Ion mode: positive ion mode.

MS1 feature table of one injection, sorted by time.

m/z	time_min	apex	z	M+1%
616.359	16.17	1.7e1	-	-
381.226	16.17	1.4e1	-	-
600.375	16.18	6.1e1	-	-
358.291	16.18	4.2e1	-	-
601.380	16.18	4.0e1	-	-
563.489	16.18	3.4e1	-	-
598.578	16.18	2.7e1	-	-
631.567	16.18	1.8e1	-	-
443.280	16.18	1.7e1	-	-
599.367	16.19	7.2e1	-	-
664.619	16.19	5.4e1	-	-
579.529	16.19	5.0e1	-	-
690.632	16.19	4.6e1	-	-
284.173	16.19	2.5e1	-	-
782.523	16.19	2.0e1	-	-
689.622	16.19	1.9e1	-	-
141.988	16.19	1.6e1	-	-
646.582	16.19	5.7e1	-	-
553.504	16.19	3.8e1	-	-
692.637	16.19	3.3e1	-	-
698.605	16.19	2.1e1	-	-
170.100	16.19	1.3e1	-	-
595.554	16.20	4.6e1	-	-
539.497	16.20	3.2e1	-	-
684.575	16.20	2.0e1	-	-
715.132	16.20	1.8e1	-	-
265.962	16.20	1.8e1	-	-
633.573	16.21	3.6e1	-	-
229.138	16.21	2.6e1	-	-
471.293	16.21	2.4e1	-	-
667.644	16.21	2.2e1	-	-
223.985	16.21	2.0e1	-	-
504.403	16.21	1.6e1	-	-
674.618	16.22	4.2e1	-	-
672.600	16.22	4.2e1	-	-
614.538	16.22	4.1e1	-	-
534.464	16.22	4.1e1	-	-
184.982	16.22	4.1e1	-	-
567.370	16.22	2.9e1	-	-
562.332	16.22	2.6e1	-	-
158.965	16.22	2.3e1	-	-
140.998	16.22	2.2e1	-	-
547.460	16.22	1.8e1	-	-
136.024	16.22	1.8e1	-	-
487.322	16.22	1.4e1	-	-
671.572	16.22	1.3e1	-	-
574.495	16.23	5.1e1	-	-
690.643	16.23	3.9e1	-	-
526.502	16.23	3.9e1	-	-
611.585	16.23	3.5e1	-	-
397.269	16.23	1.9e1	-	-
927.168	16.23	1.5e1	-	-
568.539	16.24	6.3e1	-	-
650.612	16.24	5.7e1	-	-
591.521	16.24	4.4e1	-	-
640.586	16.24	3.7e1	-	-
143.962	16.24	3.7e1	-	-
549.485	16.24	2.5e1	-	-
663.632	16.24	2.4e1	-	-
680.541	16.24	1.7e1	-	-
540.319	16.24	4.3e1	-	-
678.628	16.24	4.3e1	-	-
575.490	16.24	3.4e1	-	-
498.471	16.24	3.1e1	-	-
484.463	16.24	2.7e1	-	-
103.960	16.24	2.1e1	-	-
616.534	16.25	5.1e1	-	-
633.109	16.26	5.2e1	-	-
703.650	16.26	2.2e1	-	-
657.559	16.26	1.9e1	-	-
742.663	16.26	1.8e1	-	-
734.684	16.26	1.5e1	-	-
604.536	16.27	7.0e1	1	62
636.603	16.27	6.3e1	1	61
600.507	16.27	3.5e1	-	-
535.454	16.27	2.8e1	-	-
542.541	16.27	2.4e1	-	-
494.444	16.27	1.9e1	-	-
582.561	16.28	7.0e1	-	-
520.449	16.28	2.8e1	-	-
1013.613	16.28	1.7e1	-	-
660.590	16.29	5.4e1	1	56
567.528	16.29	4.9e1	-	-
595.549	16.29	4.0e1	-	-
526.493	16.29	3.8e1	-	-
969.580	16.29	2.9e1	-	-
555.510	16.29	2.4e1	-	-
533.449	16.29	1.5e1	-	-
622.588	16.30	6.2e1	-	-
674.606	16.30	5.0e1	-	-
688.619	16.30	4.3e1	-	-
569.546	16.30	3.5e1	-	-
587.488	16.30	2.6e1	-	-
718.655	16.30	1.9e1	-	-
186.982	16.30	1.7e1	-	-
726.613	16.30	1.5e1	-	-
756.501	16.30	1.5e1	-	-
585.470	16.30	1.5e1	-	-
573.367	16.30	1.4e1	-	-
576.517	16.31	7.3e1	-	-
